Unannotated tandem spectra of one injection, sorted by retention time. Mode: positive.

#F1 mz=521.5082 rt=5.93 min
m/z,norm. int.
136.9172,12
155.9830,15
233.0727,12
326.8391,13
332.8487,14
339.8965,16
347.8486,13
349.6667,13
351.4072,12
402.9919,12
421.8546,16
427.3534,19
429.3478,15
446.8476,12
451.4935,15
470.9092,13
497.2830,15
498.4988,100
498.6877,17
507.5002,39
507.9963,17
516.5079,15

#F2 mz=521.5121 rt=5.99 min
m/z,norm. int.
131.0036,12
147.1166,12
188.9875,13
229.0886,15
260.1741,12
316.9065,13
407.8885,12
426.8333,11
429.0710,10
461.0822,10
477.1080,16
481.3242,11
486.4037,16
487.3166,16
489.9715,12
490.7496,14
498.4923,39
499.5055,14
499.9844,13
507.4977,100
518.8121,10
519.0005,10

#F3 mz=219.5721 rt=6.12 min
m/z,norm. int.
105.0351,55
125.9849,24
134.9403,30
140.9989,26
152.0588,24
157.0511,38
167.1785,34
168.0317,25
176.0421,29
176.9548,27
184.0229,28
185.0477,61
187.0260,40
187.0444,27
192.1282,29
197.7745,62
199.1481,25
205.0743,33
207.0445,100
208.0664,32
215.0646,36
217.0601,46

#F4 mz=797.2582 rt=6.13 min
m/z,norm. int.
121.0976,2
179.0366,3
192.0303,3
274.0995,3
281.0790,100
282.0389,2
282.0834,15
299.0901,20
300.0910,6
314.9847,3
322.1039,4
482.0078,4
533.9567,3
539.1589,20
540.1704,7
547.1105,3
552.8996,3
558.7866,3
567.7939,3
578.2502,3
664.5150,2
682.9801,3

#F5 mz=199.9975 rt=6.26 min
m/z,norm. int.
74.9327,9
106.9941,8
131.0891,6
140.9523,7
149.0546,8
157.9692,10
158.9742,8
159.1341,9
165.0547,12
168.9682,8
171.0362,8
174.9723,17
175.9737,50
176.9734,17
182.0569,10
188.9496,12
188.9700,8
194.0491,19
194.9923,11
195.9662,8
197.0557,10
199.9990,100

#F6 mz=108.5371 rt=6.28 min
m/z,norm. int.
87.0049,100
95.0296,87
96.0092,99
103.9948,15

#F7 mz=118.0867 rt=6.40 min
m/z,norm. int.
104.9397,5
118.0867,100

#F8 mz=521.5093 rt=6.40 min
m/z,norm. int.
168.9782,12
184.0707,20
215.1788,13
228.9125,12
258.0962,12
266.0050,14
269.9072,14
279.0310,13
288.0706,12
331.0081,15
344.0642,13
380.7519,13
385.9847,14
415.3687,19
424.8356,12
429.8191,12
452.9904,12
460.4325,15
462.9215,15
498.2114,15
498.4932,100
507.5047,51

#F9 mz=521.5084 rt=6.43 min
m/z,norm. int.
105.0365,17
265.0830,21
302.9831,13
329.8501,14
338.0862,16
348.4068,16
360.8701,14
388.9031,17
395.4485,14
395.4861,20
421.8848,14
439.7802,14
451.4889,15
461.8266,15
496.4747,13
498.4923,100
498.7045,25
498.7416,16
507.5054,98
508.0170,15
509.4847,14
519.3370,14

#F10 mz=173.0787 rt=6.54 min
m/z,norm. int.
84.9598,6
103.9587,7
126.0916,5
132.0017,25
138.9626,6
148.9771,7
150.0153,100
160.9901,4
161.0104,6
168.9982,5
170.0385,21
173.0808,9

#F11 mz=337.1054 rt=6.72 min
m/z,norm. int.
77.0034,7
113.1278,7
151.0750,6
213.0754,6
219.0692,11
241.9710,6
248.9418,6
253.8862,7
260.0634,5
277.9135,6
287.1529,6
288.8416,7
290.9338,6
294.8998,5
296.9805,5
299.9014,6
305.1409,6
308.9077,8
308.9700,6
318.9151,5
319.2243,8
337.1061,100

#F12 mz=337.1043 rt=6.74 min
m/z,norm. int.
123.0355,5
140.9958,6
159.0820,3
161.1338,3
241.0404,3
242.8871,3
248.9462,7
259.1088,7
287.8411,3
294.9251,9
297.1104,4
300.9376,4
301.0238,7
306.9162,5
309.9018,4
310.0712,3
312.8969,3
321.1800,4
335.0476,3
335.1262,100
335.2974,4
337.1067,83

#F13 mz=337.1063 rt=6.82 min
m/z,norm. int.
95.0792,3
105.0704,4
173.1294,3
209.1893,4
229.0880,5
238.9166,5
252.1211,3
269.9393,4
276.9001,5
280.0965,4
286.9379,4
289.1572,3
290.7117,6
294.0728,3
296.9763,4
298.7355,4
308.9143,5
309.9146,3
310.9173,5
312.9283,5
335.1190,10
337.1070,100

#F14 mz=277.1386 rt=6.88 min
m/z,norm. int.
124.0277,9
128.0246,9
147.0352,26
152.9540,13
152.9870,10
156.0369,48
165.0399,12
188.9704,12
211.9924,10
216.9449,16
218.9329,10
229.9955,20
234.0528,10
234.9440,9
240.9283,12
244.9532,9
252.9346,9
254.0016,9
257.1399,9
260.0720,11
261.1264,10
277.1403,100

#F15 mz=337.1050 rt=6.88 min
m/z,norm. int.
159.0800,6
161.0398,10
163.1492,8
165.0098,9
201.0224,9
249.0125,9
257.0839,8
276.9431,9
286.8892,7
290.8703,8
294.9267,24
295.7937,10
303.0163,10
305.0901,8
312.8735,17
312.9281,19
314.9234,13
326.8590,9
332.9834,6
335.2336,8
335.2815,6
337.1071,100

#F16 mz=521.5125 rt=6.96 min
m/z,norm. int.
86.0975,5
104.1069,20
125.0019,4
183.9940,4
184.0733,100
185.0805,6
232.8623,6
240.1014,5
258.1084,6
261.9047,5
314.8409,5
346.8600,4
455.7398,5
455.9063,4
459.8390,4
498.4782,5
502.3407,5
507.4575,5
507.4990,11
509.4942,4
513.0273,6
516.4952,5

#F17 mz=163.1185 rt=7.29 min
m/z,norm. int.
105.0303,11
107.0860,14
111.0112,8
113.0560,12
116.0596,8
117.9805,8
119.0023,10
129.9712,10
141.0885,34
142.0967,20
143.1605,8
149.1213,30
161.0024,15
163.1198,100

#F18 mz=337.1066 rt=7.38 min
m/z,norm. int.
165.0711,7
213.0457,6
217.0073,7
233.0558,8
242.9176,5
243.8659,9
266.8900,8
267.2524,6
270.9131,5
279.0940,6
295.0210,6
295.8987,6
296.0058,5
297.9115,7
298.2284,5
306.9063,7
308.9071,12
324.8332,6
330.9372,12
333.0428,6
335.1310,5
337.1086,100

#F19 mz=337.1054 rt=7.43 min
m/z,norm. int.
145.0629,6
179.0585,6
193.0035,7
194.0776,6
198.9191,6
200.0072,8
202.9496,6
236.9486,6
261.9222,6
277.0170,8
281.9520,7
287.0748,9
294.9047,6
297.8789,7
299.8969,13
308.9132,8
310.8739,7
320.9127,7
323.3817,7
324.0729,9
330.8954,6
337.1077,100

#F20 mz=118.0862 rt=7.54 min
m/z,norm. int.
97.5357,11
118.0866,100

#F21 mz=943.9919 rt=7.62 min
m/z,norm. int.
308.0013,10
341.0768,10
351.2697,12
385.0499,11
407.3370,10
549.7065,11
618.2366,11
622.7689,13
640.0150,10
640.9196,9
666.6514,11
715.7321,9
728.8550,12
768.5908,13
774.9781,15
797.7299,9
817.2921,10
849.0907,10
888.0803,10
922.0204,16
941.4606,11
943.9933,100

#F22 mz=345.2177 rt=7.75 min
m/z,norm. int.
120.9673,32
132.9614,3
138.9786,5
171.0900,7
171.1287,6
217.0477,5
217.1903,7
233.0909,28
251.0939,8
268.9338,7
274.1238,7
276.8904,3
278.9008,4
284.1963,4
285.0804,4
293.8900,4
300.1658,4
302.0431,5
309.8883,5
314.3840,5
325.0870,3
345.2142,100

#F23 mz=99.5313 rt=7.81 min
m/z,norm. int.
80.9762,72
96.0117,100

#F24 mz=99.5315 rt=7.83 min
m/z,norm. int.
80.9731,48
87.0074,100
88.0262,90
97.0087,75

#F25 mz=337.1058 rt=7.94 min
m/z,norm. int.
98.9826,15
117.0572,8
163.1615,12
195.0532,9
198.0161,9
212.8187,9
217.0369,8
248.9160,7
256.9512,8
276.8941,5
284.9409,8
292.9020,7
293.8912,5
294.9003,5
296.9258,7
308.9024,14
313.1452,5
317.0226,17
318.9311,8
327.1401,11
335.2153,6
337.1044,100

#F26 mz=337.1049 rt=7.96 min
m/z,norm. int.
95.0872,11
195.0483,9
202.0329,9
227.0467,10
230.0801,16
241.1371,9
247.0001,9
269.8888,9
271.1004,13
284.0899,9
286.0737,9
288.9397,11
294.9124,10
308.9079,17
315.1063,17
315.8802,9
316.0521,9
316.1030,29
319.2733,10
328.1207,13
335.1725,9
337.1080,100

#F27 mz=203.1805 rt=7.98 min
m/z,norm. int.
81.0687,16
86.0614,9
91.0540,10
119.0680,8
119.0857,8
120.0870,9
121.0782,8
133.1036,9
145.1021,7
147.1182,7
152.0326,11
160.9835,10
161.1460,5
173.1370,10
175.0774,11
176.0139,14
178.9727,7
180.9824,9
185.0515,8
185.0853,6
192.0926,12
203.1775,100

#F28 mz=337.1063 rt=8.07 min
m/z,norm. int.
110.0737,8
111.1071,11
123.0777,11
159.0689,9
193.0832,8
203.0356,11
243.0572,10
254.8794,9
265.9072,12
266.8974,11
279.0559,8
287.9776,10
290.9736,12
308.8873,8
312.9171,10
314.1874,8
315.0915,11
315.9145,9
316.1002,9
322.0919,10
322.9130,10
337.1047,100

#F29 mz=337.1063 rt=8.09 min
m/z,norm. int.
98.9886,10
133.1104,13
149.1321,13
191.0621,9
243.0682,8
251.1567,8
258.9440,8
260.9233,9
276.9583,10
281.0805,11
285.8781,10
296.0765,13
300.9102,13
301.9349,11
303.2350,12
315.8932,9
316.0976,10
324.1267,20
327.9805,11
328.8983,11
330.9326,9
337.1064,100

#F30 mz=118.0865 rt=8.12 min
m/z,norm. int.
94.9376,7
102.0180,7
103.8918,5
118.0852,100

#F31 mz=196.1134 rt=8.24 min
m/z,norm. int.
95.0850,13
109.0934,16
143.9447,17
148.0461,17
149.0133,23
151.9848,23
160.9232,14
161.0366,71
161.0866,15
167.0071,17
168.0254,14
170.0382,32
172.9608,19
174.9360,15
174.9716,100
175.0476,16
175.1974,20
179.0274,15
179.0517,20
182.0677,31
192.9878,22
193.0562,17

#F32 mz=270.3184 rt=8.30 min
m/z,norm. int.
118.9942,15
141.9885,16
154.1692,8
174.9023,12
192.9384,9
221.9322,9
222.9558,15
239.9378,12
241.9648,10
247.8835,5
248.1620,11
251.1162,12
251.1391,10
261.9080,12
270.3220,100

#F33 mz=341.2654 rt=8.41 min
m/z,norm. int.
105.0308,6
181.8842,5
186.8710,7
194.9104,7
212.9157,5
230.9287,6
239.9399,6
245.0571,6
248.9411,8
257.1476,7
259.1103,9
266.9495,6
267.9097,8
289.1691,4
291.8883,9
294.9419,10
297.8948,4
306.8868,4
313.8774,4
320.2390,8
329.8904,7
341.2681,100

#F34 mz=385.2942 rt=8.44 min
m/z,norm. int.
230.9283,4
284.9356,7
286.8885,7
287.8695,4
289.9618,5
297.8967,7
305.0420,4
309.9087,7
317.9561,7
318.0533,5
331.0910,7
331.9252,7
332.8888,6
338.2213,5
345.8894,7
346.0579,6
349.8596,7
351.0566,7
351.3519,6
360.9721,5
379.0618,5
385.2944,100

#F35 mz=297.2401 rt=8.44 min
m/z,norm. int.
128.9491,12
147.0443,11
155.9734,11
173.1368,13
174.9013,11
194.9501,11
222.9335,17
231.1075,11
232.9284,12
241.2138,14
248.9428,23
249.1915,14
250.9142,9
252.9356,14
268.9034,10
269.9130,11
272.9980,10
277.0794,17
278.9058,14
281.0420,12
292.9209,11
297.2394,100

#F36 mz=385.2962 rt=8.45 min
m/z,norm. int.
174.0262,6
187.1100,7
190.0576,5
228.9660,5
253.9176,5
281.0854,5
292.0575,6
298.9038,6
314.9263,6
315.1549,5
319.9893,6
328.1820,7
334.9217,6
339.0441,7
345.2387,17
357.0241,6
361.0624,7
366.9612,7
368.8597,7
368.8915,10
377.3845,7
385.2933,100

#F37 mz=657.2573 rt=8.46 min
m/z,norm. int.
400.3742,4
440.1527,5
441.1900,6
442.1992,5
467.1718,7
468.1767,6
469.1781,8
481.1461,4
485.1908,4
495.1732,5
496.1753,4
505.9623,3
569.1873,4
569.2430,12
570.2490,10
588.7158,4
597.2346,39
598.2411,37
599.2416,16
629.2548,9
630.2589,5
657.2592,100

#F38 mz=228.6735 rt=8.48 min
m/z,norm. int.
118.0746,9
136.0625,15
158.0811,24
163.9365,20
169.0564,14
170.0714,11
175.0360,15
176.2246,15
178.0712,10
178.1315,14
180.9473,14
185.0548,10
185.1174,16
188.9799,13
206.0368,12
207.1426,100
207.2173,20
208.0616,10
211.0749,17
211.1294,9
213.0518,15
214.0639,27

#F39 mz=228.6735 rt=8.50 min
m/z,norm. int.
114.8972,16
133.0944,14
154.1100,37
158.0720,12
159.0457,25
169.0623,12
171.0975,15
173.0619,11
175.0405,32
177.0097,12
179.1107,13
185.0637,15
186.0671,13
193.1221,22
200.9494,14
201.0574,31
204.9615,13
207.1432,100
211.0403,18
213.0555,29
214.0678,31
214.1502,11

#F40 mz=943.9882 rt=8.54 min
m/z,norm. int.
223.0046,11
428.8557,9
490.8373,9
538.2220,17
589.6854,13
690.7686,11
706.8484,8
714.9014,9
721.8580,8
730.7151,12
742.6814,10
798.0181,12
801.4036,9
810.6274,10
817.6190,8
827.5981,9
881.9819,10
883.5533,9
886.6872,15
894.7051,8
922.8582,9
943.9891,100

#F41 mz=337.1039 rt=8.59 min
m/z,norm. int.
166.0589,5
197.0170,10
254.2888,11
266.1233,15
272.9953,9
273.9832,11
279.1989,13
287.1142,8
290.9012,10
292.9333,6
294.8926,6
302.9756,10
308.9037,8
309.1733,17
314.0665,12
315.1098,11
317.2641,11
318.2458,7
324.9291,8
326.8989,7
335.2206,10
337.1014,100

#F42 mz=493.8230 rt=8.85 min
m/z,norm. int.
220.1346,2
234.1304,2
250.1616,3
254.1548,2
263.1620,2
290.6985,2
324.2491,2
351.2172,2
366.7398,2
374.2614,3
380.2560,2
383.9632,2
389.2566,2
394.7670,3
407.2009,2
414.2688,2
423.2974,3
435.2612,2
436.7776,3
447.8268,2
452.2210,2
493.8210,100

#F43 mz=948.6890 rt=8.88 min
m/z,norm. int.
185.1646,9
199.1811,20
227.1749,42
284.1963,24
340.2608,12
369.2979,11
383.2669,18
397.2787,12
453.3297,11
468.3486,16
483.3640,10
493.8137,9
510.3657,15
610.4397,10
686.3361,9
722.5133,17
723.5323,10
835.6120,13
836.6146,10
837.6013,11
944.9977,10
948.6831,100

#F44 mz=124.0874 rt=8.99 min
m/z,norm. int.
123.0490,4
123.1150,5
124.0079,4
124.0342,18
124.0881,100

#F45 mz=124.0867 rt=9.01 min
m/z,norm. int.
84.9594,16
116.9645,3
124.0855,100

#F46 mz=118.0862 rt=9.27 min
m/z,norm. int.
100.0266,6
118.0861,100

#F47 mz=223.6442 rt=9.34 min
m/z,norm. int.
85.1003,11
99.1063,10
112.9908,10
131.0027,38
149.0120,63
152.9524,10
155.9720,12
159.9436,9
160.9337,11
167.0026,14
167.0217,9
172.0278,13
185.1172,28
189.0515,11
198.1445,10
199.9899,12
200.9859,13
203.1304,37
212.0992,10
212.1385,100
213.0547,11
221.1403,11

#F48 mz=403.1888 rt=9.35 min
m/z,norm. int.
85.1014,30
112.9904,30
203.0266,29
228.0249,34
228.9274,28
236.8654,45
236.9616,33
265.0514,40
282.1649,30
295.1968,30
320.1779,41
324.1188,41
329.0616,43
331.2216,61
334.1111,50
335.1336,100
350.2310,37
355.8204,30
365.3080,30
369.2524,41
374.1046,30
388.2319,28

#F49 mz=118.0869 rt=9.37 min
m/z,norm. int.
76.9335,9
118.0867,100

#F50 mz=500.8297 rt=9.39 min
m/z,norm. int.
166.0553,2
188.1270,2
222.2137,2
261.1574,3
297.6921,3
317.2067,5
317.7099,2
338.2172,2
345.2375,2
365.2270,2
373.7475,6
378.7291,2
379.3386,2
408.2758,2
424.7804,2
430.2861,6
448.8276,2
479.2074,2
486.8208,2
491.8175,3
496.4507,2
500.8301,100

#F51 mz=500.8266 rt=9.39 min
m/z,norm. int.
125.0236,1
217.1113,1
269.1610,1
297.6925,1
301.1649,1
313.2015,1
317.1985,2
317.7082,1
331.2015,1
345.2287,1
345.7041,1
345.7332,1
352.7052,1
368.8764,1
373.7411,2
378.7370,1
430.2794,2
478.3220,1
486.8290,2
487.3329,1
487.8389,1
500.8298,100

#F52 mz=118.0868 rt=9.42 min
m/z,norm. int.
82.3337,5
118.0871,100

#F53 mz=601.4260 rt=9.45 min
m/z,norm. int.
109.1033,35
121.0992,54
123.0776,54
133.1010,42
145.1029,36
157.1017,53
167.1055,39
173.1346,44
187.1461,35
207.1169,36
211.1469,37
221.1524,69
223.1492,37
234.1617,51
237.1660,46
285.1870,49
454.3067,37
566.4087,46
583.4113,57
584.4121,87
599.4037,35
601.4179,100

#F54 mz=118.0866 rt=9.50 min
m/z,norm. int.
113.0382,11
118.0865,100

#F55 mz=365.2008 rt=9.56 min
m/z,norm. int.
143.0824,6
183.0715,6
188.9191,6
208.0621,6
219.1739,6
231.1016,9
263.8868,9
290.8520,7
303.2357,7
319.2004,21
327.3816,8
337.1016,7
337.1525,9
337.2051,100
337.2717,8
338.2046,11
339.2234,8
342.7678,11
343.0649,8
345.1437,7
355.2202,24
363.2241,8

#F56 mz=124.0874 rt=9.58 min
m/z,norm. int.
84.9559,9
102.9707,5
124.0854,100

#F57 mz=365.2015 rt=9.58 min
m/z,norm. int.
120.0204,11
174.9932,12
210.8648,14
212.9292,11
221.9595,9
229.0533,7
231.0731,8
240.1003,7
271.1189,8
319.1910,19
323.2903,12
335.0836,11
337.0481,8
337.1134,9
337.2092,100
337.8337,8
338.1691,10
338.2087,32
342.3036,9
355.2305,25
356.1726,7
356.2242,13

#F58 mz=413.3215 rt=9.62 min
m/z,norm. int.
163.1527,10
229.0856,7
235.2419,7
269.1286,7
273.8289,9
286.2321,7
296.8667,9
311.1994,7
319.3896,11
338.8974,10
350.7696,10
356.2159,7
357.2636,7
362.0677,7
373.3721,7
375.8620,7
379.3402,8
397.4041,7
401.7582,11
402.8533,10
411.1215,7
413.3260,100

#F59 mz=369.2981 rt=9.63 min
m/z,norm. int.
109.0613,6
113.1055,9
145.9494,7
187.0701,12
203.1513,10
211.9967,8
260.9193,10
284.1599,10
290.0760,7
290.8977,5
311.1851,9
316.2179,7
317.2932,9
329.8859,15
336.8434,9
346.3560,10
355.8781,9
358.2220,7
359.0757,9
360.1171,7
364.0970,7
369.2973,100

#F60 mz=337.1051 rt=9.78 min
m/z,norm. int.
210.9244,7
220.1511,7
244.9138,8
271.8838,11
273.1860,12
276.8708,8
282.2598,6
290.9006,9
292.8497,11
294.9117,15
301.0047,11
301.2253,12
308.9066,12
310.0179,12
311.8910,15
312.8507,11
317.2339,11
334.8885,15
335.1838,7
335.2914,10
337.1033,100

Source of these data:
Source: Citrus sinensis
Mass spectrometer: maXis 4G
Preparation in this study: Ethanol extraction of leaf, budwood and root tissue; LC-MS/MS on a Bruker maXis 4G qTOF; ethanol blanks run on plates.
Extract: ethanol
Material: Budwood
Genotype: rootstock Swingle
Health: Sick
Disease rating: 5
Setting: orchard grove
Strain: Hamlin scion
Data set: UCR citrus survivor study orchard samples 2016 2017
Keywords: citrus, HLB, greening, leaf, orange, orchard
